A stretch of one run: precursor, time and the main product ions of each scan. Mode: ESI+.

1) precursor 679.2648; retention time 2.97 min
181.0586 3
337.1124 59
337.1646 2
338.1140 14
339.1473 3
353.2107 3
365.1429 100
366.1482 28
367.1523 4
367.1811 4

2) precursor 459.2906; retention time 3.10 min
87.0439 5
89.0614 69
133.0895 100
134.0933 5
177.1158 19
233.0849 6
249.0692 5
257.1431 5
280.0987 4
457.2234 6

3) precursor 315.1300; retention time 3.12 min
105.0352 36
106.0386 2
107.0411 1
125.0623 1
149.0635 100
150.0665 11
151.0417 1
181.0567 1
211.0765 1
233.0763 2
313.1743 1

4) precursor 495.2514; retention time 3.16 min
121.0287 3
151.0411 8
181.0545 3
185.0839 3
211.0812 2
215.0315 2
235.0865 2
237.0919 2
249.0775 4
253.1223 2
265.1149 2
267.0576 2
267.1278 3
267.1637 9
277.1349 2
279.1450 2
283.1626 3
313.1312 2
337.1100 3
437.2480 18
438.2459 3
495.2518 100

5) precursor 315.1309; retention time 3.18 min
95.0513 2
105.0355 30
106.0400 2
149.0628 100
150.0672 10
151.0438 4
151.0697 1
163.1241 1
199.0832 1
211.0821 2
237.0949 1
245.1201 1
313.1723 1

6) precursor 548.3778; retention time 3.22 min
89.0619 5
133.0884 19
134.0932 3
175.0996 3
177.1179 8
233.0852 12
234.0893 3
265.1446 4
265.1740 4
283.1566 4
291.1280 9
292.1284 3
307.1308 4
307.1592 13
308.1287 3
323.1574 10
337.1147 100
338.1161 22
339.1193 5
503.3211 10
504.3311 3
548.3763 13

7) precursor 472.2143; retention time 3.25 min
158.0850 3
171.0952 6
229.0853 3
233.0837 3
247.0926 2
261.1186 3
267.1641 3
275.0888 3
362.2435 2
390.2385 5
391.2380 3
408.2498 5
409.2551 2
426.2106 4
454.1299 2
454.2013 38
455.2066 13
456.2007 3
469.2013 3
469.2663 2
470.2084 4
472.2130 100

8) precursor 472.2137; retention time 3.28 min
151.0407 4
171.0985 5
181.0510 7
225.1085 3
233.0856 6
249.1194 5
265.1147 4
265.1482 7
325.1488 4
390.2400 5
408.2463 6
426.2077 3
454.2047 49
455.2053 10
456.2069 6
469.2151 7
469.2618 7
470.2067 6
470.2592 4
472.2144 100

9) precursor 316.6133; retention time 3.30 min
105.0352 38
106.0385 3
116.9888 2
135.0822 1
145.0670 2
149.0634 100
150.0672 11
151.0455 1
159.0837 2
167.0746 4
177.0578 1
181.0534 3
187.0811 2
201.0571 2
204.0823 1
231.1057 2
239.0764 1
245.0504 1
249.1212 2

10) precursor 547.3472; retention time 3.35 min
87.0454 5
89.0618 29
133.0887 51
134.0926 5
151.0419 6
177.1163 13
181.0550 9
233.0857 22
249.1159 5
263.0923 6
267.1633 35
268.1693 4
285.1376 5
301.1019 5
305.1414 5
307.1605 19
319.1132 13
320.1148 4
337.1144 100
338.1189 25
545.2138 12
545.2709 4

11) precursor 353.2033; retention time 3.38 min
151.0431 5
177.0975 6
181.0577 10
351.1859 51
351.2202 29
353.2034 100

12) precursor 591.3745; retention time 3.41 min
87.0438 4
89.0613 59
131.0748 3
133.0899 100
134.0937 6
177.1183 42
181.0512 3
221.1438 4
267.1664 20
275.0948 7
283.1864 4
293.1422 5
301.1419 3
321.1356 3
321.1736 5
325.2133 3
337.1158 10
347.1568 4
349.1710 4
351.1895 6
365.1477 4
591.3742 5

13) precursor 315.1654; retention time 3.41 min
105.0362 35
106.0420 2
139.0567 2
149.0635 100
150.0673 12
151.0433 4
161.0700 2
163.0322 6
174.0764 4
181.0478 5
189.0491 2
196.0941 2
205.0977 2
207.0610 7
233.0731 6
240.1204 1
251.0872 7
270.2137 2
271.1374 2
277.1016 3
293.1497 5
315.1669 15

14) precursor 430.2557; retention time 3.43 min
81.0718 1
99.0470 3
102.0946 6
115.0418 7
116.0452 2
123.1202 15
124.1203 2
149.0661 1
159.0274 1
159.0701 26
160.0727 3
176.0974 5
216.1293 100
217.1320 13
242.1456 8
243.1510 1
298.2072 2
301.1048 1
301.1469 1
319.1203 2
427.2646 1
430.2547 11

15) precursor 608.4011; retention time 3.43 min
89.0612 41
131.0747 7
133.0890 70
134.0925 7
177.1172 29
221.1449 11
267.1640 100
268.1678 12
285.1397 12
291.1278 33
292.1352 7
293.1436 15
295.1644 7
319.1194 9
325.2110 8
337.1158 15
349.1724 10
351.1859 9
365.1478 17
367.1791 7
591.3694 16
608.4001 7

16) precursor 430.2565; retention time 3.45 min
99.0470 3
102.0944 3
115.0394 14
123.1195 16
124.1212 2
127.0765 2
159.0697 31
160.0739 3
163.0453 2
176.0974 3
185.0533 2
216.1290 100
217.1348 10
218.1303 2
242.1455 10
243.1509 3
263.0893 4
319.1153 5
427.2825 3
428.2404 2
428.2845 3
430.2577 12

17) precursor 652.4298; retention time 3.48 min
87.0452 3
89.0618 18
131.0742 2
133.0891 55
134.0930 5
175.1025 2
177.1172 22
178.1213 3
219.1287 2
221.1438 6
265.1691 2
307.1614 7
309.1733 2
337.1147 100
337.1735 2
338.1185 20
351.1925 3
353.2031 2
367.2222 3
635.3991 10
636.4076 4
652.4302 8

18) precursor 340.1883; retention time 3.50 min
105.0353 100
149.0601 10
163.0804 81
181.0574 18
207.0580 13
233.0754 19
245.0755 18
251.0935 11
321.1376 10
337.6782 20
338.1182 27
338.1811 20
340.1868 15

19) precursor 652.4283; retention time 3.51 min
89.0616 10
133.0895 32
134.0929 4
175.1030 3
177.1167 11
205.0904 3
221.1436 3
307.1616 6
309.1810 3
337.1144 100
337.1716 4
338.1152 18
339.1160 4
351.1848 3
365.1462 3
367.1844 4
367.2234 4
393.1960 3
465.1915 6
469.2234 5
635.4077 8
652.4287 7

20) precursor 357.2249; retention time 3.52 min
81.0733 7
91.0564 5
99.0462 11
102.0936 7
105.0372 19
115.0381 6
123.1197 27
143.0978 52
145.0537 26
159.0704 42
163.0800 11
184.1390 6
202.1137 54
216.1293 100
217.1335 10
228.1327 5
242.1471 7
245.1578 6
250.1601 6
263.0884 8
324.2319 9
355.2171 6

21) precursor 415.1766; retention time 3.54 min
145.0692 4
153.0291 2
167.0756 7
173.0654 11
189.0490 4
190.0676 4
205.0932 10
209.0521 4
217.0921 8
227.0662 30
228.0702 4
245.0774 94
246.0815 9
247.0816 2
263.0883 100
264.0932 11
265.0916 3
281.0992 8
286.1030 2
315.0952 4
330.1194 3
415.1772 7

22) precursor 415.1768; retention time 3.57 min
145.0683 7
159.0848 2
167.0768 11
171.0385 3
173.0642 17
187.0791 3
189.0479 4
190.0705 7
203.0769 4
205.0928 12
209.0560 5
217.0931 9
227.0659 26
228.0685 3
245.0772 75
246.0799 9
263.0880 100
264.0919 17
281.0999 6
315.0959 4
330.1107 3
415.1751 9

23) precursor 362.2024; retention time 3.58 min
105.0360 66
133.0888 17
137.0624 28
147.0495 23
155.1109 18
163.0783 100
184.0839 16
207.0590 25
233.0727 17
245.0773 28
251.0902 19
359.6899 41
360.1964 37
362.2015 77

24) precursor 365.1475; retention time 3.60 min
58.0425 15
89.0458 10
89.0619 25
105.0411 11
119.0859 10
125.0601 10
133.0910 29
139.1199 9
147.0446 14
167.0780 11
189.1161 10
245.0778 21
263.0915 25
285.0731 10
291.1326 9
347.1982 12
349.1742 9
349.2067 18
363.1884 21
365.1478 100

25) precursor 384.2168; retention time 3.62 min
89.0627 5
107.0482 4
133.0892 12
177.1171 8
207.0608 4
211.1017 5
225.0747 4
251.0928 4
277.1035 8
365.2071 6
381.2084 9
381.7081 19
382.2137 6
384.2160 100

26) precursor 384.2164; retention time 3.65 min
89.0630 34
102.0689 8
107.0529 10
124.0820 6
133.0890 63
177.1164 12
207.0618 10
233.0808 9
247.0883 6
251.0884 15
381.2082 22
381.7165 23
382.2069 14
384.2151 100

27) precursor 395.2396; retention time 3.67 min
73.0302 8
80.0559 15
89.0623 100
90.0645 12
102.0706 14
124.0883 8
131.0934 6
133.0905 92
144.0806 21
160.1192 10
161.1186 5
166.0952 7
177.1181 44
188.1118 12
204.0455 6
204.1102 14
206.1258 5
221.1495 7
375.2122 14
376.2308 5
391.2107 6
393.2041 31

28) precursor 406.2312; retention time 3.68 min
89.0618 7
133.0898 13
144.0831 3
163.0347 3
174.0791 4
177.1185 7
207.0624 6
215.0283 2
233.0771 5
240.1237 3
251.0889 6
257.0576 3
277.1047 4
381.2122 5
381.7060 5
389.2077 3
391.2246 5
403.2242 17
403.7242 25
404.2267 7
404.7226 3
406.2308 100

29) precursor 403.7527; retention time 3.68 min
89.0603 50
125.0987 22
133.0909 100
149.0632 21
161.0713 36
177.1178 50
181.0426 31
183.0862 22
196.0926 80
207.0621 27
218.1051 78
233.0802 42
240.1198 50
251.0917 64
262.1310 33
271.1366 23
277.1050 52
303.1166 22
321.1332 36
375.2090 24
381.2091 84
381.7118 53

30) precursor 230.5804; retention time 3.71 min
56.9672 4
77.0400 8
95.0511 12
100.9954 4
105.0371 97
106.0393 8
117.0050 3
119.0056 3
137.0155 2
145.0226 4
149.0643 42
150.0682 7
160.9964 19
163.0327 5
179.0076 32
180.0105 3
181.0439 5
197.0187 63
198.0211 6
215.0305 100
216.0351 9
217.0336 2

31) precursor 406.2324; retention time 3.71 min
73.0288 18
80.0556 28
89.0618 100
102.0700 9
105.0365 14
124.0851 20
133.0898 96
134.0939 10
149.0637 12
167.0781 9
177.1174 32
215.0319 10
233.0834 13
251.0893 13
257.0502 21
262.1339 9
277.1097 11
389.2066 9
403.2237 28
403.7259 24
404.2129 10
406.2308 94

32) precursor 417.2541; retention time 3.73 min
87.0478 5
89.0611 53
102.0708 23
105.0356 27
124.0849 11
133.0903 81
146.0934 5
149.0642 100
155.1048 8
166.0962 6
167.0752 29
173.0632 6
177.1202 36
181.0561 12
197.0173 5
207.1077 5
211.1054 19
221.1428 6
229.0804 10
233.0880 15
247.0943 34
267.0656 5

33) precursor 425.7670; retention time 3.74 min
89.0621 70
133.0910 100
144.0785 36
149.0634 29
150.0683 22
163.0336 23
177.1180 36
196.0909 26
207.0630 35
215.0302 24
218.1059 22
233.0795 60
240.1207 36
249.1261 25
251.0912 62
273.0808 22
277.1058 69
321.1306 22
403.2275 76
403.7364 28
423.2129 58
423.2540 85

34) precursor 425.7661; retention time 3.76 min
58.0446 14
73.0294 19
89.0618 100
102.0712 32
133.0901 100
144.0822 13
146.0961 12
149.0639 13
166.0974 17
177.1191 47
196.0952 13
197.0199 12
215.0324 13
218.1074 20
240.1168 12
251.0862 34
262.1304 14
277.1100 13
403.2249 15
403.7257 14
423.2172 28
423.2493 34

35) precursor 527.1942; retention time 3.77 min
123.0464 2
125.0630 3
149.0656 3
153.0598 10
154.0670 3
155.0765 4
181.0561 100
182.0589 14
185.0876 19
199.0682 6
229.0816 3
233.0887 3
247.0929 8
267.0641 2
317.1429 2
319.1215 2
319.1650 6
321.1782 5
325.1040 8
524.2595 2
525.2117 5
525.2866 3

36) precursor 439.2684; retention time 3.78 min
87.0455 2
89.0618 16
102.0712 2
111.0750 2
124.0859 2
131.0750 2
133.0910 20
134.0930 2
135.0856 1
144.0800 3
149.0614 1
177.1192 8
178.1243 1
221.1456 2
231.1051 1
233.0422 2
233.0870 100
234.0933 3
283.0374 2
285.0804 2
331.1840 1
437.2652 9

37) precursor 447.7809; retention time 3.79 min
89.0629 62
105.0376 12
133.0899 100
134.0928 15
144.0802 24
174.0782 12
177.1182 67
196.0912 14
207.0619 36
218.1095 14
221.1480 12
227.1131 12
233.0859 81
234.0901 62
235.0953 38
240.1232 15
251.0887 31
277.1042 18
303.1210 12
375.2013 11
425.2304 23
425.7444 24

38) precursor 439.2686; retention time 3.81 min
80.0568 1
89.0609 11
105.0343 1
124.0859 1
133.0717 1
133.0920 13
144.0815 3
149.0637 3
155.1033 1
166.0928 1
177.1170 5
233.0314 1
233.0869 100
234.0892 5
245.0767 1
247.0944 3
263.0930 2
283.0379 3
285.0410 1
301.1056 1
436.2494 2
437.2689 11

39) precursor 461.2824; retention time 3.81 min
73.0294 7
80.0544 6
89.0623 74
102.0711 17
107.0744 6
124.0858 16
131.0782 5
133.0899 100
134.0949 6
144.0797 17
167.1122 8
175.0982 6
177.1187 59
204.0485 10
221.1473 10
233.0857 12
251.1702 14
279.0997 18
317.1182 9
349.1998 6
435.2353 6
445.2038 7

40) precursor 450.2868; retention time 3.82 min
58.0439 9
73.0298 16
80.0560 12
87.0474 11
89.0624 76
102.0702 37
124.0850 29
133.0903 100
134.0937 8
146.0995 6
177.1184 43
218.1080 7
233.0853 14
251.0921 8
262.1339 6
277.1087 8
301.1085 8
425.2321 13
435.2893 8
447.2505 77
447.7501 45
448.2531 16

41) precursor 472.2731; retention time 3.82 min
89.0618 3
133.0908 5
144.0812 2
166.0943 1
177.1191 4
221.1469 1
233.0839 2
240.1204 1
251.0903 2
261.1192 2
262.1352 2
263.1353 1
265.1680 1
277.1030 1
365.1601 1
447.2509 2
447.7522 1
469.2638 23
469.7658 14
470.2691 5
470.7642 1
472.2735 100

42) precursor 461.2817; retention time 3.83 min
73.0310 6
80.0553 8
87.0469 6
89.0619 62
102.0700 19
124.0843 14
133.0908 100
144.0813 23
146.0997 6
155.1006 5
167.1128 15
177.1190 44
178.1223 5
204.0505 10
221.1435 12
233.0837 12
249.1578 8
251.1726 12
264.0949 5
279.1033 10
287.1596 5
303.1551 9

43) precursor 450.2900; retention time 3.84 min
58.0447 12
73.0303 16
80.0551 15
89.0622 100
102.0715 29
111.0782 14
124.0837 27
131.0733 9
133.0896 100
134.0973 9
146.1006 16
177.1180 36
231.1088 8
233.0900 13
257.0780 21
275.0887 21
277.1018 12
433.2378 10
447.2479 46
447.7533 28
448.2124 10
448.2486 11

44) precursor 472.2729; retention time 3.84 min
89.0624 5
133.0903 9
144.0823 4
149.0617 1
166.0981 3
177.1173 4
196.0891 2
218.1074 1
221.1454 1
233.0844 4
251.0877 2
261.1199 3
262.1284 1
277.1053 2
293.1599 1
447.2483 3
447.7510 1
469.2654 25
469.7661 13
470.2633 3
470.7671 1
472.2734 100

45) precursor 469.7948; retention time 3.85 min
87.0461 19
89.0622 69
102.0696 16
124.0844 12
133.0904 100
144.0827 33
177.1182 61
196.0937 11
207.0594 12
218.1095 19
221.1459 15
233.0902 15
240.1214 12
251.0919 16
261.1217 24
262.1344 11
277.1053 16
447.2529 35
447.7539 14
449.2571 11
467.2768 76
468.2831 26

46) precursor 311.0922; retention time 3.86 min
92.0521 18
105.0376 2
108.0478 33
109.0492 2
110.0639 3
125.0615 3
127.0546 3
141.0592 4
149.0649 4
154.0667 10
155.0744 7
156.0169 38
156.0822 100
157.0185 2
157.0851 7
173.0652 7
218.0309 7
230.0894 4
236.0427 2
245.1117 10
246.1135 2
311.0915 19

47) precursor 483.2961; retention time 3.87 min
73.0299 5
80.0579 7
87.0470 6
89.0623 70
90.0639 4
102.0706 10
124.0853 14
131.0756 4
133.0901 100
134.0933 8
144.0811 20
146.0952 6
155.1036 9
166.0949 10
175.1027 5
177.1182 45
188.1100 4
199.1000 4
221.1450 11
480.2712 6
481.2489 5
481.2932 10

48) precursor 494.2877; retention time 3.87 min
89.0620 4
133.0895 5
134.0949 1
144.0822 3
166.0970 2
177.1171 4
188.1091 1
207.0623 1
221.1448 2
233.0801 1
240.1193 1
249.1259 1
251.0886 1
277.1038 1
301.1071 1
469.2650 1
469.7690 1
491.2785 14
491.7809 10
492.2831 4
492.7824 2
494.2870 100

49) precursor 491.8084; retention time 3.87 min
89.0619 63
102.0711 9
124.0851 9
133.0903 100
134.0914 8
144.0822 43
166.0963 15
177.1191 43
188.1108 8
196.0956 8
218.1056 8
221.1476 16
233.0782 8
240.1181 17
251.0882 8
262.1360 7
277.1097 12
283.1891 7
301.1057 11
306.1596 9
321.1305 7
469.2649 14

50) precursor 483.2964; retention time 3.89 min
80.0549 5
87.0485 4
89.0630 61
90.0655 5
102.0714 10
111.0832 5
124.0860 10
131.0739 8
133.0905 100
134.0960 6
137.1035 5
144.0796 16
155.1037 7
166.0940 7
177.1195 36
261.1458 4
267.1644 6
347.1693 5
435.2312 6
463.2674 5
481.2649 14
481.2870 16

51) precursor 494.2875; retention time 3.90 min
80.0568 1
89.0621 8
102.0716 2
124.0867 3
133.0905 12
144.0833 3
146.0963 1
155.1048 1
166.0957 2
177.1196 8
188.1114 1
221.1466 1
233.0827 1
240.1222 1
251.0916 2
277.1081 1
301.1084 1
435.2417 1
491.2789 14
491.7807 8
492.2818 4
494.2870 100

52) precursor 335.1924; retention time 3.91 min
105.0372 4
149.0639 10
150.0699 4
163.0354 2
197.0175 2
207.0625 2
215.0314 3
241.1180 2
277.1057 2
333.1784 5
335.1942 100

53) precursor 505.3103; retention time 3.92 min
73.0309 6
80.0569 5
87.0464 6
89.0618 62
90.0675 4
102.0703 13
124.0848 14
131.0730 6
133.0908 100
134.0954 5
144.0817 25
146.1000 6
155.1048 7
166.0966 10
177.1189 42
178.1199 6
181.0567 5
199.1002 4
221.1458 12
349.1969 4
375.2119 4
463.2681 4

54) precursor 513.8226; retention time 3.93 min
87.0482 8
89.0617 48
109.1052 7
124.0827 11
133.0903 100
135.1159 9
144.0813 32
166.0950 17
175.1537 8
177.1183 45
178.1219 8
188.1103 8
193.1656 15
211.1766 13
221.1482 8
233.0879 8
240.1227 11
251.0900 7
262.1381 8
303.1306 10
305.1481 14
491.2831 18

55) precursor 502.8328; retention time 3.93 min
58.0431 5
80.0559 8
87.0463 14
89.0626 75
90.0615 6
102.0711 14
111.0752 6
117.0951 6
124.0831 13
131.0730 7
133.0909 100
134.0928 7
144.0812 19
166.0978 14
175.1029 5
177.1182 59
188.1105 8
221.1426 13
277.1108 6
283.1904 8
291.1287 7
501.2836 12

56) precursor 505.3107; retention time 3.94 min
89.0627 53
102.0712 13
105.0316 5
124.0837 16
133.0918 100
134.0953 8
144.0820 27
146.0982 10
166.0968 8
175.1022 9
177.1181 49
178.1217 11
181.0570 8
215.0726 5
233.0884 6
277.1150 8
278.1196 7
283.1862 7
337.1197 5
503.2790 5

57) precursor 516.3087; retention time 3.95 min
80.0556 2
87.0465 2
89.0623 14
90.0653 2
102.0705 4
109.1059 2
124.0841 4
133.0897 21
134.0957 2
135.1221 3
144.0816 4
146.0987 3
155.1059 2
177.1188 9
193.1636 3
211.1770 2
221.1488 2
305.1479 5
513.2937 11
513.7953 9
514.2971 5
516.3018 100

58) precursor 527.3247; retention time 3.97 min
87.0460 4
89.0619 73
90.0652 4
102.0710 19
124.0848 14
133.0903 100
134.0930 9
135.1047 5
144.0821 29
146.0979 8
166.0964 12
175.1047 5
177.1179 40
178.1251 8
181.0566 6
188.1113 6
221.1441 7
233.0876 5
277.1063 6
525.2874 10
525.3131 10
527.3252 4

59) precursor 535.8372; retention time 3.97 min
87.0455 14
89.0618 59
102.0708 12
111.0795 6
124.0830 11
133.0901 100
134.0944 7
144.0827 37
155.1050 9
166.0975 24
177.1193 63
188.1105 10
221.1487 18
233.0842 8
259.0929 7
277.1070 21
325.1325 7
333.0716 18
337.1155 19
513.2925 9
533.3051 9
534.3102 14

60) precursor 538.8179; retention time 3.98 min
87.0462 2
89.0633 9
102.0712 2
124.0860 4
131.0740 2
133.0908 21
144.0819 7
155.1038 3
166.0955 2
177.1194 8
188.1127 2
221.1474 4
277.1058 2
305.1745 2
337.1191 6
339.1229 2
513.7963 2
535.3071 5
535.8090 10
536.3101 6
537.2756 3
538.8171 100

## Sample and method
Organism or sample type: Homo sapiens
MS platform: maXis
Preparation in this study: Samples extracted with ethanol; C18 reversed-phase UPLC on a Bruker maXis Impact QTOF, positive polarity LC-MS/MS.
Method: C18 RP-UPLC maXis Impact positive mode
Clinical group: healthy late preterm infant
Material: skin swab
Accession: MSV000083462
